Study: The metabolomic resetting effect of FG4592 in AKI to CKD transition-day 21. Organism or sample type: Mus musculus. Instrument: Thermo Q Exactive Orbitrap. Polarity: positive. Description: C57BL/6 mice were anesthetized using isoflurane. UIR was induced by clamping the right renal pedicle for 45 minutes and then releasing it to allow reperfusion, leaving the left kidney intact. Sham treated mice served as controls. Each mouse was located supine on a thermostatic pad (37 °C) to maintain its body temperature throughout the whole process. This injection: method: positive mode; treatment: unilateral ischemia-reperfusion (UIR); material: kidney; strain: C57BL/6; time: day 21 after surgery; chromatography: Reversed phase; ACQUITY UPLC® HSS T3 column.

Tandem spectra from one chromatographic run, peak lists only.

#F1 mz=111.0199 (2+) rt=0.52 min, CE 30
[69.070; 100% | 87.004; 30% | 55.055; 29% | 97.010; 15% | 92.674; 13% | 195.908; 10% | 88.005; 9% | 70.066; 8% | 96.010; 8% | 82.973; 7% | 58.635; 7% | 59.263; 6%]

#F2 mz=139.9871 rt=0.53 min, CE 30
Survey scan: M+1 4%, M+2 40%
[123.020; 100% | 51.981; 90% | 119.844; 90% | 97.647; 86% | 74.706; 82%]

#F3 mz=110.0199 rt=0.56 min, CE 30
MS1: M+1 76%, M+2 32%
[87.004; 100% | 96.010; 32% | 97.010; 18% | 88.004; 8% | 69.070; 5% | 106.015; 4% | 86.007; 4% | 77.999; 3% | 82.066; 3% | 68.050; 3% | 72.938; 3% | 94.012; 3% | 55.055; 2%]

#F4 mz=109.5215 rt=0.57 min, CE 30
[87.004; 100% | 96.010; 31% | 86.007; 5% | 77.999; 4% | 82.066; 4% | 94.012; 3%]

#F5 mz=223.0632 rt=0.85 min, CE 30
[149.023; 100% | 155.974; 10% | 200.972; 9% | 57.071; 8% | 177.956; 8% | 165.055; 7% | 156.982; 5% | 150.027; 4% | 167.034; 4% | 121.065; 4% | 159.969; 3% | 58.066; 3% | 223.062; 3% | 153.959; 2%]

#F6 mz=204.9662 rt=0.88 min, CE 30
[149.023; 100% | 57.071; 41% | 181.951; 4% | 150.027; 3% | 163.940; 2% | 167.034; 2%]

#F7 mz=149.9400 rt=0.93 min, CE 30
[121.028; 100% | 65.039; 19% | 107.951; 16% | 89.940; 15% | 130.966; 13% | 121.039; 13% | 122.032; 12% | 149.940; 9% | 93.034; 8% | 125.961; 8% | 90.903; 4% | 113.964; 3%]

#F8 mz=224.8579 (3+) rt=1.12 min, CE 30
[84.081; 100% | 200.972; 24% | 165.054; 12% | 155.974; 10% | 129.102; 9% | 177.956; 9% | 159.969; 7% | 150.026; 6% | 72.081; 6% | 156.984; 6% | 416.371; 6% | 271.249; 6% | 201.973; 5% | 85.085; 4%]

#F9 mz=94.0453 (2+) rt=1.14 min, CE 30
[71.030; 100% | 80.035; 34% | 71.530; 14% | 59.522; 10% | 82.537; 10% | 72.028; 6% | 68.527; 6% | 80.535; 5% | 100.025; 4% | 62.024; 3% | 78.037; 3% | 118.035; 2% | 81.033; 2%]

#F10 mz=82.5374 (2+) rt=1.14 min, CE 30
[71.030; 100% | 59.522; 28% | 80.035; 19% | 71.530; 15% | 68.527; 12% | 82.537; 10% | 72.028; 8% | 100.024; 7% | 118.035; 4% | 78.037; 4% | 60.022; 4% | 62.024; 4% | 80.535; 3% | 50.516; 3%]

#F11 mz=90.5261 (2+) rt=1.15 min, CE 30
[71.030; 100% | 56.966; 96% | 72.081; 53% | 80.035; 42% | 76.516; 38% | 67.510; 33% | 82.537; 19% | 88.023; 17% | 79.018; 17% | 59.522; 10% | 100.025; 8% | 68.527; 7% | 118.035; 6% | 78.037; 6%]

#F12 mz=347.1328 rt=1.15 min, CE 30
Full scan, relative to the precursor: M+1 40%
[253.019; 100% | 235.008; 36% | 254.021; 14% | 276.035; 6% | 309.082; 6% | 236.010; 3% | 267.034; 3% | 250.939; 3% | 258.024; 3% | 218.983; 2%]

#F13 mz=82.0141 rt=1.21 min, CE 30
[71.030; 100% | 80.035; 49% | 82.014; 4% | 58.998; 4% | 62.024; 3%]

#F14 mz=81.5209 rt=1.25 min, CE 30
[71.030; 100% | 58.999; 4% | 62.024; 3% | 56.966; 2% | 78.037; 2% | 77.009; 2%]

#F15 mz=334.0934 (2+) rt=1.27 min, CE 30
[317.049; 100% | 315.110; 91% | 162.076; 69% | 478.064; 66% | 462.084; 57% | 92.674; 44% | 315.015; 27% | 130.086; 26% | 316.116; 22% | 84.081; 21% | 301.016; 20% | 219.042; 19% | 261.117; 18% | 292.069; 17%]

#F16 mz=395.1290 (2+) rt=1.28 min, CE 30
[162.076; 100% | 306.118; 42% | 62.061; 38% | 85.029; 34% | 127.039; 16% | 288.108; 14% | 109.029; 14% | 346.069; 11% | 142.026; 10% | 144.065; 9% | 124.016; 8% | 69.034; 8% | 220.037; 8% | 188.092; 8%]

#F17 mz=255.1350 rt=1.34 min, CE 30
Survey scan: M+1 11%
[120.003; 100% | 92.675; 32% | 90.817; 21% | 208.242; 19% | 55.711; 19% | 92.291; 19% | 109.731; 18% | 106.819; 18% | 112.137; 18% | 127.351; 18%]

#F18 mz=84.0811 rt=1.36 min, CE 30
[84.081; 100% | 56.050; 24% | 67.055; 2% | 55.055; 2% | 72.028; 1%]

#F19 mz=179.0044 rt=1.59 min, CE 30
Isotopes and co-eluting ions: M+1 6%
[179.005; 100% | 119.991; 8% | 160.994; 2% | 136.994; 2% | 104.968; 1%]

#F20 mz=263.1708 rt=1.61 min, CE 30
[132.102; 100% | 132.077; 22% | 133.105; 4%]

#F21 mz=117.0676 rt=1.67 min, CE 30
[70.066; 100% | 71.069; 9% | 98.984; 2% | 72.081; 2%]

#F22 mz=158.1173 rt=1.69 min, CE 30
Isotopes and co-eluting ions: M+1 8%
[158.117; 100% | 158.096; 1% | 158.144; 1%]

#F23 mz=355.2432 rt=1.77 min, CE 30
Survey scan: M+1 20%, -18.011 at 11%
[120.102; 100% | 102.092; 7% | 121.105; 3% | 236.149; 2%]

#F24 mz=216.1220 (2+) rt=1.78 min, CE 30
[216.123; 100% | 70.066; 47% | 317.193; 16% | 74.097; 13% | 114.055; 13% | 87.056; 12% | 374.215; 10% | 115.050; 7% | 143.034; 5% | 72.081; 5% | 97.029; 4% | 198.075; 4% | 170.081; 4% | 127.112; 4%]

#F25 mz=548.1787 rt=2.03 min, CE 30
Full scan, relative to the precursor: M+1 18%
[118.086; 100% | 72.081; 7% | 119.090; 3%]

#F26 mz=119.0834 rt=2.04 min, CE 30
[72.081; 100% | 55.055; 8% | 73.085; 7%]

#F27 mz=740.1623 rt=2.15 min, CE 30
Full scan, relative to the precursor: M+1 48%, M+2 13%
[182.081; 100% | 165.054; 13% | 136.076; 6% | 183.085; 4%]

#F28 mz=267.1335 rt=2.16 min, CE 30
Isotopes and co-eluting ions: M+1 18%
[136.062; 100%]

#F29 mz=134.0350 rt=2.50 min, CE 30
[87.100; 100% | 86.097; 32% | 87.027; 22% | 61.011; 11% | 70.074; 8% | 88.022; 5% | 88.103; 4% | 69.071; 3% | 85.029; 3% | 74.024; 2%]

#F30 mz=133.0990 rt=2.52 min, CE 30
[86.097; 100% | 87.100; 11% | 69.071; 8%]

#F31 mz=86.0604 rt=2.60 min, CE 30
[69.071; 100% | 57.058; 21% | 86.061; 13% | 58.066; 8% | 56.050; 6% | 67.055; 3% | 70.074; 2%]

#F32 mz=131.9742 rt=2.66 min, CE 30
[86.097; 100% | 69.071; 8%]

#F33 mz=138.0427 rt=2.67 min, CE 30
[110.035; 100% | 119.035; 96% | 94.040; 80% | 81.070; 50%]

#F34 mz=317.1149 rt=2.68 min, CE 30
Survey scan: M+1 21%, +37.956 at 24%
[102.092; 100% | 258.042; 80% | 86.097; 74% | 199.890; 51% | 270.919; 47% | 274.127; 39% | 59.931; 38% | 53.059; 34%]

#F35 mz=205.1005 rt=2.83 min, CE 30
[149.023; 100% | 57.071; 41% | 60.082; 7% | 146.027; 6% | 150.027; 5% | 167.034; 2% | 121.029; 2%]

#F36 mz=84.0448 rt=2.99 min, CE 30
[84.045; 100% | 56.050; 24% | 55.055; 2% | 53.003; 1% | 57.034; 1% | 67.055; 1% | 55.019; 1%]

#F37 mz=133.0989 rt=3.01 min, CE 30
[86.097; 100% | 87.100; 11%]

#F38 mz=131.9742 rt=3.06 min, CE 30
[86.097; 100%]

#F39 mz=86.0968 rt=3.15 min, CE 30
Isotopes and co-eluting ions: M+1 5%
[86.097; 100% | 69.071; 14% | 69.034; 2% | 53.003; 2% | 58.066; 1%]

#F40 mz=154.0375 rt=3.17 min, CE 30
[110.035; 100% | 128.045; 21% | 111.038; 7% | 136.014; 7% | 113.964; 5%]

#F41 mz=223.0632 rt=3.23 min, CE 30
[149.023; 100% | 165.054; 18% | 57.071; 9% | 58.066; 9% | 155.974; 7% | 177.956; 6% | 121.065; 5% | 200.972; 5% | 223.062; 5% | 93.070; 5% | 150.026; 4% | 178.122; 4% | 167.034; 4% | 119.049; 3%]

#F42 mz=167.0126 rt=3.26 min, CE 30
[149.023; 100% | 120.081; 48% | 84.960; 23% | 121.084; 7% | 102.970; 6% | 150.027; 5% | 139.086; 4% | 120.981; 4% | 108.044; 4% | 121.065; 4% | 124.050; 4% | 122.060; 3% | 150.055; 3% | 143.996; 3%]

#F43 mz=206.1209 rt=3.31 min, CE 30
[149.023; 100% | 57.071; 44% | 150.027; 22% | 142.032; 15% | 147.047; 10% | 206.120; 7% | 58.074; 5% | 60.082; 4% | 85.029; 4% | 189.021; 4% | 84.045; 3% | 146.026; 3% | 167.034; 2% | 121.029; 2%]

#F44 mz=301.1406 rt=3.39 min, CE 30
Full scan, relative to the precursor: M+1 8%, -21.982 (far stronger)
[301.141; 100% | 151.983; 14% | 266.034; 9% | 86.096; 8% | 217.992; 8% | 204.030; 8% | 74.024; 7% | 56.015; 6% | 69.031; 5%]

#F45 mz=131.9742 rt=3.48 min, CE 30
[86.097; 100% | 69.070; 3% | 87.100; 2%]

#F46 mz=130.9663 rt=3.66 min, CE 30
[86.097; 100% | 84.045; 15% | 69.070; 6%]

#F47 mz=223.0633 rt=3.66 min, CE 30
[149.023; 100% | 165.055; 38% | 136.076; 30% | 182.081; 10% | 57.071; 8% | 155.975; 6% | 177.956; 6% | 58.066; 5% | 200.972; 5% | 123.044; 5% | 119.049; 5% | 121.065; 5% | 93.070; 4% | 147.044; 4%]

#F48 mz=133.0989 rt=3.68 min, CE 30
[86.097; 100% | 87.100; 11% | 69.071; 7%]

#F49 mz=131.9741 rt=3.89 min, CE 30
[86.097; 100%]

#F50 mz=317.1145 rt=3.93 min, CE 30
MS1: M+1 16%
[86.097; 100% | 132.102; 55% | 289.118; 51% | 167.921; 50%]

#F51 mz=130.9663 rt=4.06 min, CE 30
[86.097; 100% | 84.045; 6%]

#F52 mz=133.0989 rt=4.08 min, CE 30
[86.097; 100% | 87.100; 12%]

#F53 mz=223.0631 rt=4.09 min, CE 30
[149.023; 100% | 165.054; 10% | 57.071; 9% | 177.956; 6% | 155.975; 6% | 200.972; 6% | 121.065; 5% | 58.066; 4% | 93.070; 4% | 150.026; 3% | 167.034; 3% | 223.063; 3% | 178.123; 3% | 156.982; 2%]

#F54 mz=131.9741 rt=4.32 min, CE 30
[86.097; 100% | 72.938; 4% | 87.100; 2% | 69.070; 2% | 113.964; 2%]

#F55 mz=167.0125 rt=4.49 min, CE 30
[149.023; 100% | 120.081; 45% | 84.960; 23% | 102.970; 7% | 121.084; 6% | 150.027; 5% | 108.044; 4% | 120.981; 4% | 122.060; 4% | 138.055; 4% | 124.051; 3% | 121.066; 3% | 140.070; 3% | 107.086; 3%]

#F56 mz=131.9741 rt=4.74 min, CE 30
[86.097; 100% | 72.938; 6% | 113.964; 3% | 69.071; 3% | 131.974; 3% | 90.948; 2% | 87.100; 2%]

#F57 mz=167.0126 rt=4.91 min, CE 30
[149.023; 100% | 120.081; 43% | 84.960; 29% | 102.971; 9% | 121.084; 7% | 150.027; 5% | 120.981; 4% | 121.065; 4% | 124.051; 4% | 108.045; 3% | 138.055; 3% | 139.086; 3% | 149.071; 3% | 107.086; 3%]

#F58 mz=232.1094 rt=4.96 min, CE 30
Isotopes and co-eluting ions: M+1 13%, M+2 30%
[232.110; 100% | 174.127; 1%]

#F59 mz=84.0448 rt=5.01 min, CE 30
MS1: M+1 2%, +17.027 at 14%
[84.045; 100% | 56.050; 22% | 55.055; 2% | 57.034; 1% | 53.003; 1% | 57.045; 1% | 67.055; 1%]

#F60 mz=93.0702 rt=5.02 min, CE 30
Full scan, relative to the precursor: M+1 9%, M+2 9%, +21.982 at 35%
[93.070; 100% | 91.055; 84% | 53.039; 30% | 71.030; 16% | 80.035; 13% | 77.039; 3% | 81.034; 3% | 51.024; 2%]

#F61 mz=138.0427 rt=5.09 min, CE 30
[110.035; 100% | 110.060; 72% | 119.035; 64% | 95.086; 62% | 81.070; 60%]

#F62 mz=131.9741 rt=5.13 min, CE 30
[86.097; 100% | 72.938; 5% | 113.964; 3% | 72.081; 3% | 69.070; 3% | 131.974; 2% | 90.948; 2% | 85.048; 2%]

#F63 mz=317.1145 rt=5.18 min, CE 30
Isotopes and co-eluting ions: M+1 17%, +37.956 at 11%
[70.066; 100% | 84.082; 82% | 66.897; 66%]

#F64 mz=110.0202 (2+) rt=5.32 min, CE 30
[87.004; 100% | 131.974; 25% | 96.010; 24% | 69.070; 20% | 98.512; 19% | 113.964; 18% | 94.012; 7% | 82.066; 7% | 55.055; 7% | 97.010; 6% | 87.506; 6% | 68.050; 4% | 67.055; 4% | 88.005; 4%]

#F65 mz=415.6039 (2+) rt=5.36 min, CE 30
[112.051; 100% | 136.062; 51% | 192.077; 9% | 81.034; 7% | 332.075; 4% | 113.054; 3% | 161.059; 3% | 290.053; 2%]

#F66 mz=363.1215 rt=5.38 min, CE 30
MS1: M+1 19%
[258.043; 100% | 60.082; 73% | 304.048; 46% | 232.027; 14% | 240.034; 7% | 276.055; 6% | 259.048; 6% | 184.006; 5% | 170.027; 5% | 152.056; 4% | 86.097; 2%]

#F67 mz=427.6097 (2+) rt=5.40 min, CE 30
[112.051; 100% | 136.062; 80% | 216.088; 21% | 81.034; 10% | 113.054; 5% | 332.075; 4% | 217.091; 3% | 137.066; 3% | 118.086; 2%]

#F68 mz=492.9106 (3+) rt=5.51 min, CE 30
[106.050; 100% | 129.102; 57% | 136.062; 49% | 102.055; 41% | 240.134; 24% | 112.051; 23% | 217.081; 18% | 216.088; 17% | 258.145; 15% | 187.144; 12% | 187.071; 11% | 195.113; 10% | 472.278; 10% | 130.050; 9%]

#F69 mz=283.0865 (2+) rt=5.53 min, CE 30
[136.062; 100% | 151.061; 47% | 137.066; 5% | 81.034; 5% | 120.044; 3% | 70.066; 3%]

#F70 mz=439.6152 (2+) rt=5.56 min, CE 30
[136.062; 100% | 216.088; 14% | 81.034; 8% | 137.066; 3% | 70.066; 2% | 217.090; 2%]

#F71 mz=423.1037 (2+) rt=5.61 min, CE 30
[112.051; 100% | 136.062; 50% | 81.034; 30% | 161.060; 5% | 113.054; 4% | 137.066; 3% | 70.066; 2%]

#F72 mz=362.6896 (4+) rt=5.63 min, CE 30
[115.087; 100% | 486.746; 92% | 438.219; 85% | 506.748; 81% | 110.072; 65% | 438.723; 47% | 226.118; 46% | 487.247; 43% | 507.252; 43% | 156.077; 42% | 555.277; 37% | 198.124; 36% | 463.234; 34% | 102.055; 31%]

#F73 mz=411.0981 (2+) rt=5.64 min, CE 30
[112.051; 100% | 81.034; 34% | 70.066; 7% | 129.103; 4% | 86.097; 3%]

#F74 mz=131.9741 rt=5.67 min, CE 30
[86.097; 100% | 72.938; 3% | 69.070; 3% | 87.100; 2%]

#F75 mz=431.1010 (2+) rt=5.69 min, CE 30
[112.051; 100% | 152.057; 50% | 81.034; 47% | 70.066; 11% | 215.139; 6% | 113.054; 3% | 72.081; 3% | 161.060; 3% | 92.673; 3% | 173.092; 3% | 86.097; 2% | 305.053; 2% | 129.102; 2%]

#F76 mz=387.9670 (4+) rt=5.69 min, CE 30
[129.102; 100% | 173.042; 37% | 130.050; 27% | 189.087; 15% | 259.091; 14% | 316.116; 12% | 197.128; 11% | 215.139; 10% | 241.083; 10% | 1492.236; 8% | 1148.405; 8% | 126.055; 8% | 217.081; 8% | 187.145; 7%]

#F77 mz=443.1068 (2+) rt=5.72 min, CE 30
[152.057; 100% | 136.062; 67% | 81.034; 28% | 153.060; 5% | 161.059; 3% | 137.066; 3% | 216.088; 2% | 127.050; 2%]

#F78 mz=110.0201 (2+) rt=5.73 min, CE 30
[87.004; 100% | 131.974; 24% | 96.010; 23% | 98.512; 20% | 113.964; 19% | 69.070; 11% | 94.012; 6% | 97.010; 5% | 87.506; 5% | 82.066; 4% | 77.999; 4% | 55.055; 4% | 88.004; 4% | 86.007; 3%]

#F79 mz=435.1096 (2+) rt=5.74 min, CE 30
[136.062; 100% | 81.034; 18% | 216.088; 10% | 127.050; 4% | 137.066; 4% | 69.034; 3% | 161.060; 2% | 129.102; 2%]

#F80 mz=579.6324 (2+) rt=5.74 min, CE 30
[136.062; 100% | 112.051; 43% | 216.088; 17% | 81.034; 17% | 332.074; 6% | 192.077; 5% | 161.059; 4% | 137.066; 3% | 301.140; 2%]

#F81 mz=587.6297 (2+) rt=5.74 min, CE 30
[136.062; 100% | 152.057; 87% | 112.051; 58% | 216.088; 18% | 192.077; 10% | 332.075; 8% | 161.060; 8% | 129.102; 4% | 137.065; 4% | 153.060; 3% | 153.041; 2% | 113.054; 2%]

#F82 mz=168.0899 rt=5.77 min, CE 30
[121.084; 100% | 120.081; 22% | 122.087; 7% | 132.052; 4% | 104.058; 3%]

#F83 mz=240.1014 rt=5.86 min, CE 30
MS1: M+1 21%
[240.102; 100% | 162.055; 1%]

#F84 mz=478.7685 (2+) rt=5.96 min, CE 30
[70.066; 100% | 155.081; 95% | 127.087; 90% | 705.404; 26% | 126.055; 24% | 129.103; 20% | 353.206; 17% | 802.453; 17% | 380.131; 17% | 608.346; 15% | 84.081; 15% | 304.679; 15% | 195.112; 14% | 252.135; 8%]

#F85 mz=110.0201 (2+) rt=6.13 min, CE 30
[87.004; 100% | 96.010; 34% | 131.974; 25% | 113.964; 22% | 98.512; 19% | 69.071; 11% | 97.010; 6% | 94.012; 5% | 87.506; 5% | 82.066; 4% | 77.999; 3% | 88.004; 3% | 55.055; 3% | 86.007; 3%]

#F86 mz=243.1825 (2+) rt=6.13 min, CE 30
[193.139; 100% | 102.092; 44% | 202.107; 26% | 345.238; 26% | 193.640; 24% | 123.117; 23% | 243.183; 19% | 173.123; 14% | 85.065; 14% | 302.196; 12% | 57.071; 11% | 164.609; 10% | 62.061; 9% | 215.152; 7%]

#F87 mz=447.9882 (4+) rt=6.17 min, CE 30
[187.144; 100% | 129.102; 43% | 776.387; 11% | 215.139; 11% | 759.363; 9% | 744.418; 8% | 519.288; 8% | 717.616; 7% | 1717.320; 7% | 213.087; 7% | 648.323; 7% | 142.123; 7% | 188.147; 6% | 482.257; 6%]

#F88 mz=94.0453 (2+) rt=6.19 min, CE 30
[71.030; 100% | 80.035; 53% | 91.055; 47% | 82.538; 20% | 53.039; 18% | 105.045; 13% | 68.527; 12% | 71.530; 11% | 59.522; 11% | 67.055; 8% | 92.058; 8% | 78.037; 7% | 72.028; 6% | 91.543; 5%]

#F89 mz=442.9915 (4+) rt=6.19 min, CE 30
[129.102; 100% | 323.173; 26% | 240.135; 25% | 226.120; 20% | 340.198; 12% | 152.057; 10% | 208.109; 9% | 1044.297; 8% | 359.124; 8% | 130.050; 8% | 243.146; 8% | 198.123; 7% | 437.259; 7% | 795.264; 7%]

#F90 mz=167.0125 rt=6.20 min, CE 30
[120.081; 100% | 149.023; 22% | 84.960; 19% | 121.084; 16% | 102.970; 5% | 131.049; 4% | 120.981; 3% | 143.997; 3% | 103.054; 2% | 149.059; 2%]

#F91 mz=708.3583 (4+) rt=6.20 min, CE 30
[313.188; 100% | 831.391; 86% | 845.431; 85% | 830.909; 83% | 619.302; 83% | 514.265; 81% | 471.731; 74% | 585.310; 72% | 942.457; 66% | 717.339; 62% | 442.229; 60% | 1042.515; 59% | 217.082; 58% | 240.134; 58%]
